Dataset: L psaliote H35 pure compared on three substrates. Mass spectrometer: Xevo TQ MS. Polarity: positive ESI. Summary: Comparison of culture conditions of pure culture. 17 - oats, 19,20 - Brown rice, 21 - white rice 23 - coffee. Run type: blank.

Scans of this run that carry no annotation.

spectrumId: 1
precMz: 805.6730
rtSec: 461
mz_array: [97.0650, 140.0675, 184.0895, 209.0764, 249.2185, 339.1575, 466.3856, 467.2300, 491.3692, 506.3359, 507.3869, 523.3013, 523.3249, 552.3292, 599.5276, 599.5888, 621.4855, 622.4877, 624.4871, 671.5442, 745.4542, 745.4804, 746.4716, 747.4710, 747.4960, 765.4684, 766.4869, 803.6146]
intensity_array: [65, 65, 157, 89, 65, 86, 257, 114, 80, 103, 97, 96, 232, 97, 189, 69, 999, 809, 174, 69, 307, 255, 547, 155, 70, 100, 97, 374]

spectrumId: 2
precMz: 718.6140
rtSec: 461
mz_array: [102.1217, 121.1063, 141.1451, 239.2330, 269.1112, 308.2961, 335.2331, 339.2892, 577.5178, 578.5239, 579.5256]
intensity_array: [32, 29, 23, 37, 29, 41, 27, 21, 999, 409, 92]

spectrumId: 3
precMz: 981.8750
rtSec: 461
mz_array: [70.9597, 351.2549, 382.1946, 465.2589, 521.3386, 533.3616, 578.5173, 579.4431, 585.4688, 615.4707, 629.4442, 653.4590, 661.6066, 669.4966, 685.5073, 687.5070, 699.4363, 703.4502, 732.1742, 813.5474, 823.6485, 851.6211, 855.6005, 883.5729, 893.5964, 894.6165, 963.7057, 964.6522]
intensity_array: [471, 396, 536, 305, 289, 289, 272, 536, 322, 536, 389, 645, 611, 255, 314, 999, 347, 413, 347, 281, 256, 388, 784, 305, 272, 516, 727, 512]

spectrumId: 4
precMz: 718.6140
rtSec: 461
mz_array: [308.2945, 353.2616, 421.3389, 426.3530, 577.5186, 577.6354, 578.5214, 579.5341, 683.0212]
intensity_array: [39, 23, 23, 27, 999, 28, 574, 70, 28]

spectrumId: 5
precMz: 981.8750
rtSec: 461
mz_array: [335.2142, 349.2366, 421.3206, 467.3947, 562.3693, 599.4805, 637.4728, 653.4767, 670.4991, 680.4916, 687.5001, 687.5424, 701.5044, 743.5045, 765.6033, 781.5875, 797.5787, 851.5892, 877.6158, 893.5873, 893.6190, 894.6830, 895.6309, 937.7661, 963.6457, 963.7111, 964.6902, 979.7360]
intensity_array: [441, 275, 316, 674, 241, 275, 383, 316, 225, 383, 561, 600, 280, 250, 225, 233, 208, 225, 566, 249, 704, 275, 666, 341, 326, 308, 999, 250]

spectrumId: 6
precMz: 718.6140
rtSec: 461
mz_array: [205.1219, 265.2488, 267.2157, 308.3018, 332.2396, 353.2690, 409.3033, 503.3077, 577.5204, 577.6801, 578.5170, 579.5208]
intensity_array: [23, 34, 26, 34, 34, 29, 48, 57, 999, 25, 317, 34]

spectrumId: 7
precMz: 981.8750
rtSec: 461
mz_array: [292.2293, 332.1768, 343.2138, 401.2065, 431.2962, 439.3478, 478.3785, 488.2663, 501.3865, 535.4954, 581.4128, 611.3046, 625.3607, 669.4970, 672.4562, 685.4890, 687.5029, 702.4944, 713.5020, 793.5697, 852.6175, 884.6296, 893.6693, 895.6262, 896.6239, 923.5411, 965.6818, 979.7121]
intensity_array: [171, 253, 196, 412, 177, 203, 494, 266, 190, 190, 621, 633, 380, 203, 177, 848, 999, 171, 165, 196, 253, 247, 380, 342, 247, 241, 405, 167]

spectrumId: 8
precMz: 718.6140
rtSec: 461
mz_array: [119.0858, 151.1561, 339.2838, 353.2682, 354.2618, 367.2149, 380.3102, 395.2075, 410.2953, 443.3169, 576.4886, 577.5188, 578.5179, 579.4944, 579.5314, 580.5364, 718.6047]
intensity_array: [26, 27, 21, 21, 36, 27, 21, 23, 47, 33, 26, 999, 498, 23, 41, 40, 30]

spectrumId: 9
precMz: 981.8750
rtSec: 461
mz_array: [261.2121, 335.1737, 351.2448, 363.2239, 419.2039, 445.2880, 517.3516, 547.3747, 589.4607, 619.3842, 653.4703, 665.2805, 685.5027, 686.4877, 686.5178, 687.5200, 699.4677, 700.4628, 728.5208, 785.6215, 868.4299, 876.6993, 892.5723, 893.5842, 893.6633, 895.6232, 950.7608, 966.8302]
intensity_array: [181, 148, 139, 181, 143, 143, 165, 187, 176, 181, 219, 346, 592, 227, 230, 543, 258, 187, 235, 137, 154, 236, 373, 274, 999, 274, 373, 192]

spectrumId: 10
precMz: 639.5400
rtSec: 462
mz_array: [139.0657, 164.1416, 165.1225, 189.1255, 191.0345, 201.1216, 217.1905, 235.8177, 266.2508, 289.2634, 305.0988, 355.2814, 369.3936, 428.0565, 465.3894, 512.4311, 527.3675, 541.7459, 542.3828, 543.3985, 584.4030, 601.5522, 620.5960, 621.6103]
intensity_array: [125, 158, 158, 126, 125, 109, 260, 185, 210, 126, 227, 176, 176, 117, 260, 294, 134, 143, 277, 269, 176, 269, 999, 117]

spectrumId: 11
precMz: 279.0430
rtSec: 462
mz_array: [201.0462, 219.0584]
intensity_array: [999, 84]

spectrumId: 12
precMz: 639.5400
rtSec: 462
mz_array: [133.0867, 141.1347, 145.0985, 147.1188, 217.0834, 258.1489, 298.2871, 313.2126, 337.2729, 340.2943, 341.2954, 343.3154, 417.2231, 425.3743, 452.2380, 491.4991, 505.3429, 581.4815, 595.1920, 603.5380, 620.5228, 620.5734, 620.5923, 620.9786, 621.6151, 622.6290, 625.2137, 625.2705]
intensity_array: [369, 202, 202, 369, 202, 190, 250, 285, 214, 380, 999, 190, 749, 238, 202, 404, 214, 190, 190, 309, 475, 418, 317, 262, 190, 428, 250, 202]

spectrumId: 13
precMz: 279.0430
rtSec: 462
mz_array: [201.0459, 202.0501]
intensity_array: [999, 98]

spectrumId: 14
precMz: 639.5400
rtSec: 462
mz_array: [89.0583, 133.0990, 155.1402, 176.0213, 222.1466, 245.2277, 282.2778, 339.2835, 354.3429, 414.2608, 461.3198, 541.3645, 568.4116, 583.4152, 583.4639, 585.4078, 598.4912, 607.4933, 620.5245, 620.5990, 621.6157]
intensity_array: [391, 999, 673, 692, 347, 456, 326, 934, 565, 630, 478, 825, 521, 500, 326, 326, 391, 760, 521, 630, 369]

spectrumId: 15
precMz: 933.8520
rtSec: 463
mz_array: [195.1726, 291.1896, 309.2949, 332.2874, 478.4109, 527.3913, 543.3669, 573.5163, 595.4495, 596.3168, 599.4651, 619.4874, 625.4446, 626.4531, 636.4112, 637.4799, 641.5167, 647.4291, 653.4686, 654.4811, 661.4152, 675.4410, 726.0233, 745.6039, 767.5703, 817.4356, 919.5466, 931.7466]
intensity_array: [241, 253, 264, 184, 253, 276, 184, 253, 195, 276, 184, 195, 333, 218, 230, 999, 367, 276, 425, 264, 287, 218, 218, 287, 448, 241, 402, 218]

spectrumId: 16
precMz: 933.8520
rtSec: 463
mz_array: [153.1260, 167.0078, 199.1508, 231.1293, 279.0690, 317.2003, 352.1843, 483.3691, 491.3886, 493.3151, 589.4731, 592.3525, 633.5082, 637.4788, 638.4422, 638.6696, 639.4716, 653.4893, 654.4730, 656.5134, 727.1047, 745.5855, 811.6439, 831.6193, 873.6521, 897.5691, 899.7006, 933.8481]
intensity_array: [163, 423, 202, 298, 154, 279, 999, 231, 202, 173, 211, 202, 211, 494, 202, 644, 384, 298, 240, 240, 173, 183, 298, 173, 279, 163, 202, 173]

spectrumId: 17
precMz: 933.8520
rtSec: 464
mz_array: [149.0958, 163.1552, 204.1858, 232.2131, 233.1534, 278.2165, 317.2494, 360.2573, 467.3781, 487.2194, 552.2990, 563.3363, 587.3065, 611.3651, 617.4238, 635.4656, 638.4615, 639.4689, 639.4969, 652.4388, 653.3307, 653.3824, 653.5090, 654.4814, 725.5417, 888.3311, 916.7455, 918.1657]
intensity_array: [292, 359, 213, 233, 191, 393, 404, 348, 325, 213, 236, 202, 505, 191, 314, 247, 988, 477, 649, 393, 281, 382, 337, 999, 718, 247, 561, 202]

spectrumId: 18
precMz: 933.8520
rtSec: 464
mz_array: [57.0696, 69.0688, 85.1002, 95.0847, 147.1135, 158.0533, 243.2061, 249.1177, 253.1684, 293.2120, 389.2609, 478.3504, 532.4382, 573.4772, 575.4984, 589.5190, 591.4797, 591.5164, 603.4866, 638.4850, 645.4602, 653.4456, 653.4893, 654.4866, 677.5234, 820.4297, 931.7159, 933.8527]
intensity_array: [749, 374, 520, 395, 369, 749, 354, 520, 435, 603, 936, 354, 437, 354, 354, 374, 500, 354, 416, 666, 749, 707, 832, 999, 687, 478, 707, 631]

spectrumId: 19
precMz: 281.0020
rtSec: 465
mz_array: [76.9069, 91.0280, 95.1337, 110.1002, 122.8775, 127.0556, 201.0433, 202.0449, 213.8785, 265.0630]
intensity_array: [669, 501, 710, 627, 794, 523, 564, 752, 999, 523]

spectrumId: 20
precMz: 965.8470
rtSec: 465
mz_array: [81.0665, 261.2205, 277.2219, 367.2155, 447.3082, 515.3356, 597.4050, 598.4059, 615.5117, 619.5123, 639.4849, 667.4706, 668.4688, 669.4634, 671.4702, 685.4664, 707.4871, 716.5201, 798.5967, 809.5896, 862.6324, 863.6279, 877.5726, 877.6143, 879.6249, 947.7143, 949.1089, 950.7125]
intensity_array: [193, 243, 370, 729, 397, 270, 226, 182, 215, 375, 287, 204, 177, 215, 493, 999, 182, 182, 348, 221, 375, 177, 357, 573, 690, 458, 375, 188]

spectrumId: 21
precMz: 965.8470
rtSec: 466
mz_array: [259.2039, 335.2193, 339.2772, 351.1629, 428.2462, 612.2559, 639.5010, 654.4734, 669.5009, 681.4890, 685.4586, 685.4930, 687.4858, 688.4755, 727.5064, 781.6111, 796.6014, 811.6086, 813.5407, 824.0754, 841.6118, 853.6129, 862.6400, 877.5914, 879.6367, 880.6273, 947.6930, 963.7144]
intensity_array: [333, 333, 574, 350, 383, 391, 558, 547, 735, 341, 667, 357, 510, 325, 558, 333, 442, 350, 658, 383, 758, 400, 441, 777, 774, 458, 999, 525]

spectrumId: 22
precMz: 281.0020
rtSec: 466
mz_array: [94.9998, 95.0797, 128.0666, 196.9808, 201.0468, 202.0486, 202.0614, 238.0211, 241.1114, 265.1534]
intensity_array: [120, 69, 218, 93, 999, 399, 51, 120, 70, 153]

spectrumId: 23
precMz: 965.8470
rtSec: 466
mz_array: [192.0736, 195.1016, 289.1765, 319.2163, 349.1985, 367.1997, 453.2422, 472.2697, 483.3421, 508.2957, 615.5037, 639.4995, 669.4219, 669.4540, 669.5161, 686.4712, 687.4922, 688.4574, 697.5109, 714.5340, 766.6095, 861.6249, 877.6293, 879.6229, 880.6193, 891.6325, 949.7117, 963.6461]
intensity_array: [332, 351, 277, 379, 453, 301, 333, 388, 398, 370, 647, 795, 305, 407, 527, 402, 999, 287, 444, 277, 305, 360, 462, 453, 353, 370, 287, 308]

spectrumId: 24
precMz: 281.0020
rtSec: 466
mz_array: [81.0714, 165.0765, 189.1589, 197.9886, 201.0480, 202.0527, 212.1350, 239.1553, 266.9967]
intensity_array: [181, 110, 139, 156, 330, 999, 148, 122, 139]

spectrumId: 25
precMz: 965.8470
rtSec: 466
mz_array: [135.0592, 243.2183, 277.1416, 351.2156, 363.1826, 367.2072, 455.2321, 459.2794, 487.1854, 547.4072, 639.4905, 655.4673, 667.4574, 671.4955, 683.4431, 685.4598, 686.4639, 712.5005, 766.6210, 798.5992, 816.5880, 861.6385, 877.6208, 879.6245, 919.6385, 949.6999, 950.6882, 963.7036]
intensity_array: [480, 192, 192, 288, 739, 999, 248, 344, 435, 350, 209, 209, 333, 489, 231, 717, 606, 215, 474, 209, 215, 395, 887, 610, 356, 271, 291, 344]

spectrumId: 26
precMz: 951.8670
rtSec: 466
mz_array: [213.1686, 249.1725, 283.2653, 314.7992, 324.1504, 335.1714, 339.2459, 353.2376, 363.2062, 560.8121, 617.4932, 653.4535, 653.4817, 654.4409, 654.4759, 655.4943, 655.9162, 656.4836, 657.5346, 666.5081, 669.4612, 669.4888, 670.4820, 671.4783, 672.4853, 681.6497, 899.5876, 949.6938]
intensity_array: [246, 151, 148, 167, 114, 256, 189, 123, 483, 162, 293, 167, 311, 193, 479, 493, 246, 104, 148, 234, 121, 108, 138, 999, 159, 187, 156, 374]

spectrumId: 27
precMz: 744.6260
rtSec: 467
mz_array: [87.0438, 166.0505, 184.0639, 184.0740, 265.2518, 340.3026, 576.5086, 601.4866, 602.4979, 602.5229, 603.5356, 604.5004, 604.5274, 604.5497, 605.5360, 605.5583, 621.7882]
intensity_array: [31, 22, 49, 139, 29, 45, 35, 23, 23, 53, 999, 20, 94, 161, 103, 66, 22]

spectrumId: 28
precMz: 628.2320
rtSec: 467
mz_array: [135.1132, 207.0247, 208.0330, 209.0301, 223.0659, 224.0636, 262.2393, 267.0006, 267.9977, 268.9895, 281.0512, 282.0470, 283.0514, 341.0172, 342.0123, 342.0323, 343.0176, 355.0704, 356.0697, 357.0658, 358.0600, 371.0916, 371.1129, 372.0961, 373.0909, 429.0836, 430.0901, 569.1922]
intensity_array: [28, 161, 39, 27, 191, 60, 33, 309, 45, 39, 336, 82, 69, 178, 69, 33, 33, 999, 338, 253, 27, 67, 52, 35, 41, 38, 35, 43]

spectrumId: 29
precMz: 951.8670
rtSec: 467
mz_array: [236.0934, 261.2208, 301.2088, 335.1634, 336.1734, 337.2708, 338.1732, 340.2527, 353.2237, 395.1137, 501.1723, 599.4935, 603.5004, 638.4911, 653.4709, 654.4810, 655.4484, 655.4849, 656.4883, 669.4708, 671.4266, 671.4826, 672.4880, 673.4308, 748.2365, 898.7763, 949.7357, 951.8791]
intensity_array: [140, 144, 102, 277, 118, 193, 106, 118, 212, 167, 155, 121, 328, 395, 999, 197, 179, 443, 269, 349, 193, 200, 144, 140, 155, 455, 303, 193]

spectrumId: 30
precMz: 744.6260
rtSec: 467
mz_array: [79.0502, 97.0986, 125.0049, 184.0749, 265.2365, 308.2982, 309.3089, 407.1775, 461.2951, 463.3469, 465.5061, 592.4202, 601.5035, 602.5078, 602.5326, 603.5286, 604.5369, 605.5388, 606.5410, 645.4018, 727.5670]
intensity_array: [21, 21, 40, 339, 76, 24, 29, 37, 44, 101, 34, 26, 75, 77, 62, 999, 847, 220, 24, 37, 28]

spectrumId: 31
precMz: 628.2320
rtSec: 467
mz_array: [73.0459, 134.1050, 139.1055, 159.0896, 207.0328, 208.0158, 208.0359, 223.0628, 223.0780, 225.0383, 266.9978, 281.0485, 282.0457, 283.0472, 326.9858, 341.0204, 342.0280, 344.0264, 355.0698, 356.0657, 357.0661, 371.0990, 372.1138, 429.0922, 430.0848, 431.0863, 613.4906]
intensity_array: [45, 20, 21, 26, 164, 21, 31, 74, 67, 25, 185, 250, 40, 24, 23, 172, 25, 28, 999, 304, 106, 81, 21, 56, 56, 32, 26]

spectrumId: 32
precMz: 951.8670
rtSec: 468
mz_array: [79.0545, 283.2624, 335.1673, 335.2108, 335.2303, 337.2809, 353.2166, 508.3628, 593.4609, 599.5005, 599.6725, 600.5104, 615.5010, 653.4689, 653.4892, 654.4743, 655.4754, 655.5085, 656.4796, 669.4612, 669.4908, 670.4755, 670.4966, 671.4777, 672.4755, 672.5066, 780.5659, 949.7082]
intensity_array: [264, 171, 370, 108, 102, 138, 168, 164, 103, 239, 126, 116, 156, 999, 549, 695, 392, 225, 171, 110, 140, 130, 139, 349, 136, 208, 106, 440]

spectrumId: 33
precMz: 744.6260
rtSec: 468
mz_array: [124.9962, 127.1084, 184.0705, 265.2560, 308.2835, 309.2893, 463.3556, 601.4952, 602.5255, 603.5310, 604.5410, 605.5411, 703.4383]
intensity_array: [20, 20, 250, 31, 61, 28, 37, 31, 85, 999, 468, 42, 20]

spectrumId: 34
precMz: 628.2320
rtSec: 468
mz_array: [177.1162, 207.0309, 208.0252, 213.1430, 225.0332, 225.0641, 263.2560, 267.9966, 268.9873, 281.0496, 295.1830, 355.0684, 355.0901, 356.0605, 371.0978, 373.2850, 373.4244, 379.2848, 415.2635, 450.2900, 457.1811, 501.4686, 515.3822, 529.3802, 587.4217, 610.5634, 611.5027, 612.4577]
intensity_array: [174, 141, 103, 94, 188, 122, 122, 122, 141, 132, 348, 999, 126, 202, 104, 212, 169, 292, 99, 169, 108, 118, 113, 155, 127, 273, 358, 108]

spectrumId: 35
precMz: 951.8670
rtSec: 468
mz_array: [283.2649, 335.1629, 335.1811, 335.2224, 336.2252, 337.1750, 337.2700, 354.2234, 391.1756, 599.5025, 600.4274, 617.4983, 637.4892, 638.4807, 653.4564, 653.4794, 654.4818, 655.4838, 656.5070, 669.4404, 669.4814, 670.4539, 671.4883, 673.4498, 725.5291, 932.7150, 949.6743, 949.7166]
intensity_array: [387, 372, 172, 207, 422, 472, 852, 152, 198, 636, 186, 270, 413, 139, 343, 720, 999, 519, 346, 464, 160, 177, 329, 181, 211, 186, 146, 597]

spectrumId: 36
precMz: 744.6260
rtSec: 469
mz_array: [79.0478, 81.0705, 180.1123, 184.0740, 333.1476, 339.2896, 345.1580, 448.3645, 463.2849, 463.3542, 516.3344, 557.8704, 601.5067, 602.5212, 603.5356, 604.5060, 604.5395, 605.5417, 702.4158]
intensity_array: [31, 28, 35, 126, 64, 35, 45, 22, 23, 22, 23, 21, 44, 64, 999, 104, 467, 67, 20]

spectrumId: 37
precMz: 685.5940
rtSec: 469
mz_array: [140.1420, 147.0657, 165.9020, 173.0861, 187.0107, 207.0309, 215.0615, 221.0876, 241.8397, 266.9909, 319.2329, 335.1593, 337.2831, 341.0124, 342.0262, 343.0297, 355.0737, 356.0648, 357.0688, 385.1955, 390.2499, 401.9904, 421.2598, 429.0872, 430.0795, 454.2244, 504.1512, 547.4854]
intensity_array: [569, 190, 180, 180, 190, 254, 160, 394, 160, 235, 203, 255, 180, 481, 440, 498, 432, 235, 280, 160, 420, 365, 215, 999, 202, 345, 659, 474]

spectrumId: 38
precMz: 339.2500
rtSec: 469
mz_array: [67.0530, 79.0554, 81.0741, 85.1029, 95.0819, 107.0884, 109.1052, 115.0702, 121.1056, 135.1130, 142.8349, 163.1511, 175.1209, 176.1491, 217.8818, 218.1998, 229.2035, 245.2276, 248.2532, 250.2499, 264.2230, 266.2436, 295.1863, 297.2177, 298.3476, 301.0745, 302.0849, 339.2468]
intensity_array: [104, 78, 141, 141, 116, 135, 104, 184, 501, 104, 153, 190, 86, 153, 86, 80, 86, 116, 269, 171, 116, 159, 79, 86, 196, 999, 263, 166]

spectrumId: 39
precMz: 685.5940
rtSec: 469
mz_array: [225.0383, 266.9999, 267.0939, 268.7784, 280.2514, 281.0547, 283.0427, 309.0991, 324.9898, 337.1589, 339.2927, 341.0197, 343.0147, 355.0518, 355.0669, 375.2440, 386.2288, 419.8937, 429.0798, 430.0878, 431.0816, 521.2879, 547.4445, 548.4850, 599.5027, 673.4258, 674.4484, 675.4221]
intensity_array: [172, 176, 238, 422, 132, 190, 150, 194, 185, 123, 175, 999, 211, 135, 465, 145, 123, 123, 163, 198, 211, 136, 150, 172, 273, 360, 148, 158]

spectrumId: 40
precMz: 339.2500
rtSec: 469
mz_array: [77.0354, 83.0850, 97.1037, 109.0955, 111.1197, 121.1028, 135.1160, 177.1580, 177.1697, 184.2133, 242.0558, 247.2497, 249.0505, 265.2514, 281.0329, 285.2834, 301.0732, 301.1106, 302.0760, 303.2963, 304.3079, 310.0513]
intensity_array: [116, 130, 92, 76, 94, 161, 363, 107, 72, 67, 71, 202, 121, 116, 143, 116, 999, 130, 381, 67, 322, 367]

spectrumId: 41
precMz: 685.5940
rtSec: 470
mz_array: [89.0586, 170.9922, 213.0458, 221.0819, 223.0659, 223.0885, 267.0008, 317.1948, 319.2209, 337.1652, 337.2695, 341.0160, 342.0092, 343.0217, 355.0737, 356.0730, 385.2200, 406.2446, 429.0894, 431.0807, 547.4702, 610.9072, 635.6026, 669.2847, 672.2164, 673.4487, 674.4316, 677.4705]
intensity_array: [162, 143, 173, 313, 177, 207, 151, 181, 158, 238, 283, 999, 143, 294, 348, 358, 407, 147, 324, 328, 188, 155, 290, 170, 177, 158, 184, 138]

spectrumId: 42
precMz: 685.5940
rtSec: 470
mz_array: [73.0491, 136.1250, 223.0801, 225.0011, 281.0536, 319.2281, 320.2361, 337.2705, 341.0185, 342.0008, 342.0219, 343.0190, 353.1574, 355.0583, 355.0779, 357.0714, 375.2434, 390.3130, 429.0899, 430.0758, 430.0917, 497.2828, 505.2591, 547.4650, 591.3391, 666.6240, 671.4163, 673.4152]
intensity_array: [459, 152, 143, 118, 143, 333, 148, 641, 999, 206, 287, 202, 148, 161, 366, 228, 228, 135, 207, 165, 237, 127, 164, 152, 367, 127, 148, 202]

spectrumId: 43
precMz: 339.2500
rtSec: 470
mz_array: [81.0657, 82.0751, 85.0996, 97.0649, 97.1035, 107.0883, 110.1050, 111.1263, 133.1183, 135.1077, 162.8890, 181.1707, 217.1586, 264.2438, 265.2458, 301.0665, 301.0807, 302.0830, 339.2516]
intensity_array: [90, 999, 160, 604, 229, 247, 118, 298, 87, 104, 146, 90, 159, 118, 132, 743, 321, 166, 118]

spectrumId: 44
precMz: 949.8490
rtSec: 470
mz_array: [236.0518, 283.2678, 334.1686, 334.1869, 351.2056, 352.2094, 355.2958, 359.1506, 375.2551, 494.3515, 601.1931, 607.5922, 614.4717, 618.2698, 625.6788, 627.4448, 635.5316, 636.4923, 653.4478, 653.4781, 654.4760, 655.4911, 669.4684, 670.4669, 671.4706, 672.4958, 849.5873, 911.6644]
intensity_array: [103, 107, 258, 140, 107, 125, 112, 156, 317, 210, 183, 161, 140, 138, 116, 103, 161, 138, 412, 999, 210, 387, 174, 205, 321, 134, 183, 196]

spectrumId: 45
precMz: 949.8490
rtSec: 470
mz_array: [95.0868, 303.2190, 320.2269, 333.1763, 335.1649, 335.1849, 336.2242, 337.2609, 353.2790, 485.3707, 615.5177, 637.4866, 639.4184, 639.4850, 653.4763, 654.4804, 655.4869, 667.4739, 669.4832, 670.4756, 801.6092, 808.5767, 835.6483, 861.6405, 862.6007, 862.6716, 947.6911, 948.1226]
intensity_array: [52, 33, 73, 52, 115, 91, 33, 42, 129, 36, 78, 39, 44, 41, 999, 308, 71, 38, 111, 120, 33, 33, 34, 42, 134, 33, 49, 44]

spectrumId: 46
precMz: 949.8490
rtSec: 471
mz_array: [140.9587, 173.1312, 219.1422, 227.1150, 283.2608, 339.2988, 358.2318, 373.1415, 493.3984, 513.3420, 577.5493, 598.4904, 601.5560, 616.4690, 635.4755, 653.4534, 653.4888, 654.4788, 667.4509, 669.4647, 670.4585, 671.4850, 671.5197, 673.3553, 684.4856, 763.5175, 773.6069, 947.6917]
intensity_array: [301, 232, 248, 242, 200, 316, 153, 142, 127, 148, 163, 200, 142, 390, 316, 925, 999, 682, 148, 469, 153, 385, 321, 158, 132, 169, 158, 137]

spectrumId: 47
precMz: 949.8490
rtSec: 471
mz_array: [149.1012, 263.2393, 335.1752, 336.2329, 353.2267, 458.3167, 468.3861, 569.3478, 585.4308, 598.4014, 599.5064, 600.5377, 603.5168, 637.4780, 652.4757, 653.4630, 654.4694, 655.4729, 656.5299, 669.4355, 669.4735, 670.4736, 671.4793, 764.1960, 803.5251, 863.6174, 931.7186, 948.1322]
intensity_array: [238, 109, 111, 129, 122, 102, 89, 96, 165, 168, 165, 122, 92, 91, 149, 999, 421, 413, 231, 145, 113, 149, 201, 139, 165, 89, 92, 172]

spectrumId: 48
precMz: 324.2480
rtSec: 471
mz_array: [53.0545, 80.0008, 117.9599, 119.0819, 139.1274, 151.9586, 161.1317, 193.2069, 202.8570, 204.8510, 215.8821, 215.8927, 217.8848, 219.2194, 221.0403, 242.0211, 242.8798, 243.8808, 243.8920, 245.8799, 246.2299, 281.0415, 283.0510, 284.2941, 299.6880, 305.1731, 307.2579]
intensity_array: [139, 139, 248, 127, 139, 151, 110, 202, 265, 232, 238, 692, 903, 151, 209, 533, 458, 999, 301, 181, 133, 185, 655, 116, 110, 116, 503]

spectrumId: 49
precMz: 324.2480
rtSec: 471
mz_array: [98.9594, 127.0756, 135.0791, 148.0094, 161.1372, 173.1264, 199.8864, 202.8600, 204.8462, 204.8569, 212.0087, 213.9009, 215.8880, 217.8862, 222.0592, 243.8841, 244.1808, 245.8780, 246.2346, 264.2448, 269.0040, 282.0475, 283.0543, 284.0296, 284.2964, 285.0529, 309.2526, 324.2451]
intensity_array: [261, 125, 136, 87, 99, 77, 78, 307, 91, 102, 125, 120, 648, 145, 131, 999, 204, 397, 188, 141, 110, 601, 611, 89, 99, 136, 94, 714]

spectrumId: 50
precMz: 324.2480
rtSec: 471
mz_array: [91.0593, 98.9602, 100.9551, 109.0989, 161.1337, 172.1417, 174.8600, 176.8539, 202.8569, 213.8949, 215.8824, 215.8964, 217.8800, 220.8678, 223.0106, 243.8804, 244.8805, 245.0216, 245.1093, 245.2242, 245.8779, 245.8960, 262.2419, 282.0495, 283.0513, 284.2965, 285.0462, 307.2440]
intensity_array: [85, 104, 69, 77, 122, 195, 463, 69, 389, 102, 324, 261, 378, 171, 106, 999, 183, 158, 118, 264, 195, 85, 134, 133, 478, 240, 73, 93]

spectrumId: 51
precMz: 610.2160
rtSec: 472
mz_array: [73.0484, 209.0354, 221.0831, 222.0855, 266.9994, 267.9975, 268.9926, 281.0497, 282.0515, 282.2222, 282.2409, 283.0485, 326.9534, 326.9770, 341.0088, 355.0721, 355.1064, 355.2421, 355.2627, 356.0730, 357.0710, 390.0332, 400.9898, 401.9859, 402.9889, 415.0392, 416.0354, 489.0503]
intensity_array: [38, 31, 327, 117, 261, 32, 55, 222, 94, 36, 25, 44, 28, 23, 24, 999, 32, 23, 40, 380, 244, 23, 60, 23, 33, 62, 32, 26]
